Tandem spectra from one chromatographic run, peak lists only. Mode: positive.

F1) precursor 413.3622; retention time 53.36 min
395.2650; 40
385.6950; 102
357.8330; 327
356.7940; 81
356.3500; 34
353.9340; 45
325.2681; 47
313.3040; 50
301.0720; 102
255.1190; 75
227.0470; 40
220.9930; 56
213.2250; 55
208.9560; 52
200.0370; 43
189.0900; 72
147.0291; 92
129.1130; 164
114.8781; 40
111.1351; 154
103.0921; 61
102.1320; 999
100.9551; 116
100.0480; 68
88.0620; 70
87.0160; 57
58.9500; 90
57.0100; 75

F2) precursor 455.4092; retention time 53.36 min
423.2151; 188
412.9401; 260
409.2841; 250
399.0540; 205
371.2640; 265
357.9290; 307
356.9850; 188
356.1850; 246
355.6590; 389
345.3350; 171
324.1340; 172
317.0560; 146
266.9370; 147
265.2931; 140
234.1810; 147
231.0820; 999
213.2700; 347
181.0410; 224
175.0510; 172
166.9800; 267
148.9800; 294
138.9140; 152
129.1010; 166
122.8770; 255
113.9420; 134
102.1190; 774
85.0900; 252
71.0400; 230

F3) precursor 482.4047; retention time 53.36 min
465.2120; 270
464.2251; 200
439.8140; 167
409.0600; 117
399.3071; 231
398.4470; 504
397.8390; 152
376.2951; 129
375.2250; 157
371.0610; 218
369.1000; 190
354.8770; 333
353.3930; 134
349.1390; 124
285.9420; 198
283.0790; 849
229.2640; 126
209.0050; 207
184.1511; 276
142.0740; 518
133.0700; 999
103.0201; 205
102.0240; 476
95.1060; 127
84.9940; 371
70.9960; 220
58.9581; 121
56.9130; 366

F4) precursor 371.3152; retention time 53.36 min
357.2730; 115
356.9391; 243
355.2080; 122
354.8530; 108
304.8670; 102
303.1870; 55
301.0250; 116
286.9731; 999
285.8420; 122
285.1071; 252
270.9240; 179
269.0660; 85
169.0840; 176
166.9521; 72
150.9870; 96
148.8991; 129
130.1060; 107
129.1160; 213
111.9010; 77
111.1280; 155
92.9970; 133
91.9741; 65
91.0560; 729
87.9960; 62
75.0390; 136
74.0080; 93
73.0360; 691
71.0481; 71

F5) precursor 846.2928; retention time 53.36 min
800.3330; 283
776.5820; 169
751.1570; 221
663.7521; 194
662.5310; 223
627.1970; 181
568.4070; 581
515.9761; 269
509.7480; 176
496.1890; 160
376.3630; 329
368.8981; 289
325.8860; 242
307.9641; 161
299.0600; 523
294.9550; 274
281.0730; 169
255.8670; 163
239.0700; 947
227.0680; 177
224.9560; 888
221.1520; 999
214.9420; 155
183.8841; 365
166.9651; 642
149.0310; 558
136.9520; 177
115.0141; 178

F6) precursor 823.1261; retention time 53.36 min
779.3571; 184
643.5440; 97
640.8160; 105
585.8510; 204
565.3710; 204
554.0890; 603
553.4830; 159
551.9030; 519
551.4661; 671
533.9590; 139
527.3360; 194
526.8250; 229
512.0270; 278
511.5700; 143
507.5130; 144
498.1710; 153
485.9200; 102
469.7920; 143
456.0520; 120
438.7591; 100
430.4400; 97
428.1671; 100
384.7100; 106
299.2010; 104
297.0500; 171
102.0961; 999
97.0710; 103
88.0451; 941

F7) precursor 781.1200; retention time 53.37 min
722.5680; 299
598.4531; 162
597.2100; 62
587.9890; 107
583.9920; 548
556.7061; 62
551.9500; 665
551.4880; 94
551.0620; 71
547.7450; 66
529.5990; 64
525.3240; 163
524.7940; 240
510.0050; 346
497.1011; 59
482.8881; 64
482.0340; 90
468.0570; 85
467.7500; 81
443.0830; 67
440.7901; 56
425.8221; 128
383.7940; 82
184.0880; 316
147.1110; 137
102.1300; 183
89.0150; 160
88.0471; 999

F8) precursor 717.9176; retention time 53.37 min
609.0110; 515
581.9040; 521
566.9670; 421
553.3040; 246
552.9590; 334
539.7770; 347
525.9930; 267
524.8520; 999
523.6620; 302
513.9650; 694
500.1270; 243
499.7900; 250
485.8470; 712
471.7801; 468
469.7141; 299
443.7440; 366
442.7900; 265
430.0200; 280
429.6841; 470
428.6691; 494
427.6530; 467
426.7220; 270
402.8170; 245
386.6960; 343
384.7150; 535
359.7211; 278
184.0720; 569
88.0500; 343

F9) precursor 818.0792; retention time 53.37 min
758.0710; 124
672.0590; 113
634.9810; 100
621.9911; 140
594.9240; 103
585.1721; 251
584.7890; 198
580.1030; 115
563.7471; 103
552.9941; 999
538.3361; 138
537.7320; 169
526.7640; 125
526.0810; 131
510.9590; 312
510.2901; 111
496.0601; 240
484.7141; 198
468.8680; 128
468.5121; 148
442.7050; 150
427.0380; 240
421.0221; 110
403.4590; 104
396.8690; 184
384.7231; 456
185.1450; 175
184.0650; 377

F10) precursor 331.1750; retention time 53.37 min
313.2150; 36
285.1571; 34
273.0260; 26
270.9841; 291
257.2020; 31
229.1021; 187
228.7730; 32
201.0320; 30
185.0111; 30
177.0201; 76
158.9621; 35
149.9090; 23
142.0091; 32
117.0761; 91
109.0380; 28
108.0830; 55
101.9360; 29
100.8901; 27
98.9670; 999
97.0340; 25
92.0390; 47
91.1250; 93
87.9881; 24
85.0651; 54
82.9731; 34
81.0921; 80
72.9960; 45
56.9120; 84

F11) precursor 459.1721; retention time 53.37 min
383.2801; 136
370.1600; 89
369.3450; 57
360.2230; 91
356.0540; 94
318.9920; 58
300.2510; 284
299.9470; 254
299.0651; 420
296.1081; 172
295.2440; 98
285.9711; 60
282.0090; 263
240.0820; 381
239.0530; 609
229.0700; 62
226.0410; 851
224.9850; 999
222.0410; 505
221.0610; 451
168.1470; 130
167.0141; 602
158.9650; 142
150.0390; 227
148.9710; 776
102.0460; 90
91.0310; 257
73.0630; 264

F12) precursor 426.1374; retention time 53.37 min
397.7200; 24
383.7470; 207
371.8600; 27
369.7090; 84
356.9700; 24
355.7800; 999
354.6561; 96
349.1830; 96
348.7140; 32
325.8340; 43
289.1290; 39
270.9910; 605
230.9001; 81
229.0220; 779
210.8710; 26
184.8081; 22
104.0750; 21
102.9500; 29
102.1391; 23
101.0091; 156
99.0800; 29
88.0770; 41
83.0441; 32
59.0751; 31

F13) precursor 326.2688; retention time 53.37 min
298.0451; 23
283.9400; 32
243.2110; 29
241.9700; 999
194.1150; 23
185.8201; 36
182.9981; 78
175.1150; 24
142.0740; 36
89.0910; 60
85.0080; 55
83.0951; 36
70.9260; 138
58.9690; 241
57.0240; 41

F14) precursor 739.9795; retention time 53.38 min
699.1340; 367
698.6930; 277
653.3650; 374
642.2210; 234
617.9720; 506
556.9830; 382
547.5820; 134
536.1880; 294
535.7740; 723
535.1290; 132
534.2831; 235
530.0350; 202
527.4250; 192
522.9230; 190
511.3390; 124
507.3451; 246
493.8460; 493
477.9520; 288
474.7561; 127
466.9280; 153
451.7121; 458
447.1350; 160
425.9190; 159
410.0970; 239
342.8460; 145
299.0030; 293
184.0220; 999
88.0080; 153

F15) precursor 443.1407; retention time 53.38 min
315.2680; 24
240.0641; 38
239.1830; 39
222.0370; 42
220.9810; 27
203.1201; 999
185.1711; 307
167.1101; 21
148.9740; 25
139.0910; 139
120.9850; 64
71.0331; 111
57.0181; 69

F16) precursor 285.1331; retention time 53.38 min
285.1300; 999
270.9351; 173
268.8850; 418
267.1500; 129
243.2551; 72
223.0811; 50
161.0551; 94
145.0020; 106
144.1200; 206
142.9041; 163
142.0691; 247
130.9440; 46
124.9200; 80
123.1070; 90
121.0090; 63
111.0570; 86
109.0670; 62
104.9161; 58
99.0771; 301
90.0040; 85
89.0730; 112
88.0441; 219
85.0220; 79
83.0380; 68
80.9830; 53
66.9891; 49
56.9571; 355
54.9560; 168

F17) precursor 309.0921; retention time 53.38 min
248.9110; 22
220.9920; 22
219.1700; 23
135.0940; 23
123.1090; 323
117.0050; 73
112.9970; 22
96.9570; 21
95.1271; 32
59.0000; 999
57.0111; 91

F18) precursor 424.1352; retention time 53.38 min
399.8780; 23
395.6920; 29
381.9560; 70
379.1740; 20
367.4040; 37
364.2490; 49
355.8281; 75
353.9490; 184
353.0270; 29
352.2661; 142
308.3210; 20
263.2410; 23
206.1070; 21
182.9561; 28
159.0221; 21
143.0160; 27
141.8650; 35
133.1291; 83
111.9880; 27
102.0470; 107
99.9580; 23
99.0151; 999
89.0450; 67
88.0740; 91
83.9260; 41

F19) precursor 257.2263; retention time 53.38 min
238.9730; 184
211.0821; 183
201.0650; 237
199.0491; 227
187.0110; 267
183.0811; 539
172.9820; 204
163.0390; 137
149.1890; 130
146.9710; 185
145.0891; 175
142.0820; 587
139.9381; 123
133.0620; 186
131.0510; 139
120.9670; 284
109.0710; 210
103.0960; 193
94.9830; 343
93.0630; 135
91.0721; 164
85.0180; 193
83.0730; 408
71.0290; 452
69.0720; 325
66.9480; 158
56.9430; 999
55.0230; 239

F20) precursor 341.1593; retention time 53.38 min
325.9791; 445
300.3080; 61
272.0740; 78
241.7500; 41
240.2181; 49
221.9471; 35
169.0031; 42
149.8990; 53
140.1350; 35
137.0720; 64
128.9320; 77
113.1091; 39
111.0350; 57
102.0890; 90
100.8911; 49
100.0450; 505
99.0210; 663
92.1080; 298
90.9540; 678
88.0701; 105
86.9510; 36
82.0380; 40
81.0240; 53
73.9211; 139
72.9640; 999
70.9510; 141
57.0050; 216
54.9690; 75

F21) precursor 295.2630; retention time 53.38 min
249.1880; 26
229.0240; 24
226.9670; 181
224.9830; 999
90.9611; 215
73.0220; 231
57.0840; 63

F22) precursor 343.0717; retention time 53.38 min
326.9360; 297
325.0970; 92
314.8181; 79
301.1260; 142
283.1060; 185
257.0600; 151
255.0260; 581
223.1340; 75
211.1431; 299
191.2431; 91
170.8340; 82
162.9460; 708
123.0720; 135
111.1360; 73
109.0530; 113
105.0150; 720
102.1040; 487
101.0130; 189
99.0291; 243
97.1061; 88
93.0050; 240
92.0990; 136
91.0340; 999
80.9390; 102
74.9500; 79
73.9690; 104
73.0161; 956
56.9520; 148

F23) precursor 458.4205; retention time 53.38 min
441.1980; 41
440.2380; 73
416.2881; 68
411.6981; 39
403.0710; 47
398.1140; 45
384.8681; 85
358.9000; 63
358.1220; 83
356.7380; 210
308.3330; 295
203.1380; 108
198.9840; 195
180.9750; 83
177.1690; 66
170.2170; 48
167.1731; 59
152.9231; 94
147.0330; 78
140.9290; 39
127.0770; 222
122.9120; 49
103.0570; 66
101.9781; 71
96.9270; 62
95.1230; 50
88.1220; 999
74.0710; 191

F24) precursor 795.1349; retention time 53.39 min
583.8781; 111
552.0260; 171
524.9580; 41
483.0680; 22
438.8340; 27
399.7440; 21
185.2381; 42
183.8740; 46
102.1041; 999

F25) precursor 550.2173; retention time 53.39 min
510.8540; 175
468.8600; 399
426.8370; 560
398.8281; 31
384.7280; 999
383.7370; 50
372.0751; 60
371.3400; 24
356.7530; 302
301.0540; 24
300.1330; 29
299.0091; 21
298.0450; 44
296.2460; 33
295.0341; 22
242.0051; 37
241.1100; 83
240.0390; 117
239.0361; 86
226.8601; 20
226.1070; 58
225.1691; 36
223.0890; 72
221.9220; 25
221.1730; 49
167.1281; 34
148.9100; 36

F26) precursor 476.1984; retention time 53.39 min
372.0731; 618
371.1400; 211
370.0480; 215
355.9150; 99
302.1451; 129
300.9470; 325
299.9880; 301
298.1130; 235
297.1151; 275
296.2190; 139
280.8631; 99
242.0400; 246
240.9821; 204
240.0590; 394
239.0660; 140
228.2330; 129
227.0610; 234
226.2120; 116
225.1380; 211
223.9350; 152
222.0320; 293
221.0900; 146
169.0720; 143
167.9100; 160
151.0311; 240
149.9590; 206
149.0230; 248
142.1210; 999

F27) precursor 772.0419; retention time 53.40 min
712.0600; 135
574.7731; 175
511.8560; 144
510.8060; 199
506.9880; 457
479.7470; 112
464.6660; 95
432.9510; 117
422.9651; 136
383.3940; 106
369.8380; 92
369.4130; 120
369.0970; 230
340.9740; 82
313.0030; 193
299.1130; 659
295.2470; 220
294.9180; 92
280.9891; 163
239.1470; 999
238.7390; 88
225.1490; 753
224.8130; 137
221.0260; 683
184.0851; 172
166.9220; 219
148.9880; 120
73.0290; 93

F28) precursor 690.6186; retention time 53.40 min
592.6520; 98
591.2161; 40
570.5630; 75
560.7080; 51
554.0710; 58
550.9420; 72
548.9561; 88
513.0530; 33
506.7780; 84
484.7801; 40
398.1460; 54
381.0991; 34
369.7931; 78
369.3900; 999
361.2171; 51
327.2340; 56
286.9651; 73
283.1591; 52
259.2031; 41
243.2231; 54
229.0200; 57
183.9600; 314
149.1400; 75
146.9411; 164
136.9830; 49
135.1660; 68
93.0850; 44
83.0251; 37

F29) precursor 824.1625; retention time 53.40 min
748.1850; 136
619.6800; 223
605.4330; 104
585.4630; 109
584.9440; 999
562.3600; 111
556.7930; 94
553.4110; 100
552.9380; 959
525.8701; 519
511.0161; 298
498.3551; 140
469.7960; 128
469.0060; 155
468.5340; 119
448.1581; 130
436.7390; 105
427.7610; 107
426.7340; 395
400.6960; 201
384.6941; 138
361.2180; 118
348.7290; 188
342.9691; 108
326.0291; 199
202.1260; 148
184.0700; 273
88.0231; 493

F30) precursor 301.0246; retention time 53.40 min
284.9630; 320
282.9940; 680
273.0900; 138
255.1360; 999
245.1100; 299
241.0111; 153
229.0441; 114
226.9590; 311
223.0611; 175
219.0230; 338
216.0820; 178
211.0341; 563
201.0151; 210
195.1580; 133
172.9611; 181
149.0220; 181
147.0180; 119
142.9260; 152
133.1580; 180
125.1061; 116
113.0090; 599
110.9601; 183
102.0681; 138
100.9821; 131
99.0850; 283
95.1210; 175
68.9230; 182
56.9481; 200

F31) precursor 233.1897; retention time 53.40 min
214.9060; 159
205.1271; 204
191.1940; 321
187.0030; 299
176.9261; 352
175.1201; 121
173.1021; 268
170.9200; 68
162.0740; 74
159.0071; 88
149.0120; 247
144.9731; 175
144.0750; 96
135.0201; 237
130.9640; 73
124.9991; 112
121.1621; 393
108.9551; 214
106.8851; 161
104.9480; 114
98.9320; 130
97.0520; 194
93.1261; 254
83.0050; 113
68.9530; 369
58.9530; 419
56.9180; 999
54.9250; 144

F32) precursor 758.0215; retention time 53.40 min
558.1410; 36
552.9680; 180
525.9200; 77
510.9230; 85
493.9301; 36
483.7050; 52
479.8790; 33
468.8690; 142
429.1130; 131
426.8740; 62
414.9350; 184
399.7750; 92
398.9390; 47
384.7010; 143
359.0681; 199
354.8400; 138
344.9100; 41
340.9740; 75
299.0490; 377
285.0110; 52
280.7540; 60
239.0620; 127
225.0821; 43
221.0500; 70
184.0271; 999
166.8780; 36
148.9570; 121
72.9490; 74

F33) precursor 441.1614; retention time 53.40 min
406.7980; 27
403.6750; 46
400.2330; 38
399.8720; 124
396.3751; 27
392.2140; 40
382.0720; 40
376.9960; 26
371.9160; 333
357.6820; 332
355.7090; 56
355.2220; 30
353.2050; 105
345.2981; 27
297.2590; 51
262.2730; 28
239.1070; 28
217.2490; 33
202.0830; 37
197.1380; 33
115.9880; 31
102.0780; 310
100.0330; 192
99.0240; 480
88.0720; 999
73.9981; 82
60.0510; 67
58.9980; 255

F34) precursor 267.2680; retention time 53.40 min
249.1530; 78
230.9630; 80
225.0870; 165
207.2051; 161
193.0331; 91
179.1370; 96
169.0561; 107
164.9750; 91
163.0821; 94
151.0400; 97
149.1900; 96
148.8800; 80
147.1100; 78
137.1060; 114
135.0710; 137
132.9921; 83
123.0250; 224
121.0570; 235
109.1311; 322
100.9250; 132
99.0620; 228
97.0571; 183
95.0900; 225
81.0750; 165
71.0721; 169
69.0570; 142
56.9950; 999
54.9521; 213

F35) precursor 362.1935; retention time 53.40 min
345.3610; 113
344.3470; 302
334.1851; 577
320.0340; 288
305.0860; 113
302.1580; 167
285.2201; 177
274.2450; 136
247.0450; 154
242.2891; 120
238.9461; 215
232.0280; 571
224.8670; 265
220.1790; 110
203.9430; 179
176.9270; 116
160.9271; 323
156.8770; 143
146.9540; 153
133.8400; 216
128.9530; 345
122.1510; 194
113.1330; 203
106.9580; 188
102.1030; 273
96.9980; 279
88.0850; 999
56.9230; 217

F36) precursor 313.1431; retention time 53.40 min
255.2170; 110
227.1280; 98
226.1080; 648
225.0421; 329
203.1110; 825
185.1600; 190
159.1730; 148
150.8580; 267
149.9460; 235
148.9330; 768
139.1290; 999
121.1000; 402
111.0920; 145
99.1001; 109
97.0410; 149
95.0760; 125
93.0871; 170
92.0331; 389
91.0021; 837
83.0620; 108
82.0720; 139
81.1151; 582
73.0441; 111
70.9800; 429
68.9360; 119
56.9710; 329
55.9000; 115
54.9151; 835

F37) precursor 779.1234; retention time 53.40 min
719.1440; 373
608.9160; 238
606.6460; 199
581.9810; 755
581.6141; 133
566.9850; 292
549.9670; 524
544.7911; 354
540.7760; 141
528.7740; 154
516.9000; 240
513.8550; 380
507.9151; 175
502.6920; 221
470.8291; 274
444.2541; 157
440.0450; 142
429.8100; 403
428.4450; 142
423.8031; 183
414.6980; 136
399.1171; 218
387.7610; 181
360.6971; 134
124.1230; 150
103.0161; 156
102.1151; 999
88.1020; 871

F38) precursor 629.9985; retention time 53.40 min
612.5120; 61
602.1691; 83
588.1611; 94
548.3210; 125
544.3870; 133
538.6350; 58
532.6440; 58
524.0671; 64
520.6360; 57
505.9670; 73
481.9351; 326
452.5320; 55
439.9700; 303
439.1910; 67
412.8811; 66
398.1230; 83
397.6501; 236
389.0660; 49
372.1181; 129
371.4561; 57
370.8881; 405
356.3291; 69
355.7610; 999
354.8451; 210
284.9311; 78
224.0710; 53
223.0491; 67
175.1001; 77

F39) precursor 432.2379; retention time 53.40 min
362.2531; 95
361.8340; 99
361.2881; 58
360.7440; 42
313.0240; 40
284.7430; 32
281.1691; 27
208.9841; 55
208.0070; 29
193.1540; 30
168.8601; 28
166.9880; 27
165.0410; 31
149.9701; 30
147.0941; 33
135.0240; 270
133.0380; 111
119.0950; 999
102.0850; 110
98.9050; 66
88.8800; 36
87.9631; 35
86.1060; 38
84.9630; 28
83.0661; 26
73.9570; 39
73.0710; 59
69.0450; 33

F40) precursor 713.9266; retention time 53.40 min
697.2061; 182
604.9980; 494
591.2930; 147
578.2770; 203
577.8990; 559
564.1260; 196
562.8071; 195
542.0181; 315
537.0080; 151
520.8190; 336
513.8590; 401
510.0980; 769
506.8551; 171
483.6681; 139
482.7831; 717
467.8711; 999
441.7100; 167
441.3610; 136
440.8060; 291
426.0240; 368
425.6631; 720
399.6750; 174
398.8130; 198
397.8810; 202
383.9890; 145
355.8451; 344
354.9070; 146
121.0190; 618

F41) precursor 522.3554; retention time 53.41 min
505.2880; 66
504.3880; 98
490.0321; 88
488.9660; 103
462.2080; 73
451.0821; 126
429.1060; 72
418.8210; 173
416.0900; 163
412.7030; 103
358.9700; 206
339.1410; 73
312.1970; 152
302.1420; 66
299.2160; 61
292.2550; 82
270.1830; 62
239.8861; 103
213.0010; 63
184.0840; 999
177.0610; 60
149.0741; 154
121.9021; 58
102.1350; 723
95.0770; 60
87.9440; 219
85.9850; 63
56.9130; 80

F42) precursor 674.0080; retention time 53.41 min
582.1110; 58
581.6020; 91
550.0140; 965
549.6461; 95
536.7690; 73
523.0160; 256
522.6820; 144
508.7390; 57
507.9991; 504
507.1310; 59
494.1320; 105
480.7390; 200
467.6830; 101
465.9051; 999
465.1060; 67
454.8010; 75
439.6741; 78
438.0090; 101
426.0231; 83
423.7640; 518
423.3060; 51
397.9201; 94
382.1021; 168
381.6750; 566
380.9060; 70
368.7060; 91
355.6570; 86
353.8580; 412

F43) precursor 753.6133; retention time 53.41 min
570.6160; 35
516.0610; 26
186.0560; 154
185.0610; 268
184.0150; 999

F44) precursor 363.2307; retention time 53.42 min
250.9700; 33
148.9940; 530
120.9731; 20
102.1391; 999
88.9920; 26
59.9030; 36
56.9670; 227

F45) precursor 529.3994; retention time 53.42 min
511.4871; 51
511.1050; 51
184.0891; 399
123.1531; 22
104.1391; 324
103.1220; 168
102.0711; 999

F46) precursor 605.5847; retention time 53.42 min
605.5760; 999
587.6570; 32
578.2780; 29
570.6210; 268
541.8591; 93
531.8040; 43
523.0780; 36
430.8640; 34
429.9640; 41
346.3900; 490
299.7300; 28
299.2760; 474
265.2770; 282
260.2070; 47
149.0770; 34
143.1350; 37
137.1130; 33
135.0821; 47
123.0381; 38
121.0740; 69
109.1300; 57
97.0691; 87
94.9900; 89
85.0590; 92
83.1080; 135
80.9730; 140
71.0110; 42
69.0250; 101

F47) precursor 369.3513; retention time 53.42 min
357.8160; 331
355.1211; 175
301.0490; 157
298.9821; 74
284.9701; 475
282.8960; 31
281.0361; 21
269.0261; 71
169.0031; 57
168.0910; 31
166.9801; 91
150.9770; 62
149.9581; 26
149.0031; 117
147.0370; 460
129.0831; 999
111.0021; 790
101.0110; 427
91.0461; 311
83.0381; 38
72.9761; 298
71.0631; 220
57.0150; 162
54.9940; 57

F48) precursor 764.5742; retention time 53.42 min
679.5961; 42
679.2350; 60
625.6610; 112
624.5950; 23
526.3320; 44
521.3730; 22
513.5101; 31
510.3560; 33
382.2640; 20
339.3280; 52
184.0291; 999
146.8730; 34
109.1270; 32
103.1370; 37
102.1320; 339
87.0070; 24

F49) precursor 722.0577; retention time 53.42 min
660.8420; 108
643.6851; 105
621.7260; 70
621.3350; 94
597.4360; 273
541.9500; 67
540.7840; 70
538.9030; 105
532.5231; 154
529.6990; 115
523.8350; 65
515.8270; 77
512.8801; 219
498.8101; 108
489.9360; 84
485.6530; 64
472.7000; 130
471.6871; 127
445.8931; 67
431.8360; 125
387.7190; 156
386.8091; 140
359.2050; 99
344.1910; 63
329.2610; 70
89.1010; 139
88.0631; 999
73.9880; 105

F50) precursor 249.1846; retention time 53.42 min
232.0921; 831
222.1530; 405
207.2410; 309
204.0871; 552
193.8840; 428
190.1401; 436
180.1510; 240
176.0881; 281
166.0121; 192
162.1060; 476
161.0470; 260
148.1170; 197
146.9250; 249
124.1260; 232
123.0240; 267
121.0651; 183
120.0280; 223
105.0331; 498
101.1360; 520
98.9610; 528
88.0260; 413
86.9711; 327
81.0690; 990
79.0340; 330
69.0180; 185
58.9110; 956
58.0421; 277
56.9730; 999

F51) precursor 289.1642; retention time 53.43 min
271.2131; 431
260.9790; 164
247.2270; 158
243.0560; 598
228.9890; 691
227.1960; 236
215.2741; 212
179.2201; 103
175.1360; 113
173.0591; 304
171.0480; 156
162.9801; 195
159.0180; 112
151.0790; 295
144.9881; 275
144.0541; 150
135.0770; 264
125.0150; 142
121.0220; 393
119.0971; 223
109.0430; 228
99.0441; 999
88.0941; 234
82.9901; 166
80.9910; 212
69.0010; 170
56.9310; 304
54.9690; 246

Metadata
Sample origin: Homo sapiens
Acquired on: Orbitrap Eclipse
Sample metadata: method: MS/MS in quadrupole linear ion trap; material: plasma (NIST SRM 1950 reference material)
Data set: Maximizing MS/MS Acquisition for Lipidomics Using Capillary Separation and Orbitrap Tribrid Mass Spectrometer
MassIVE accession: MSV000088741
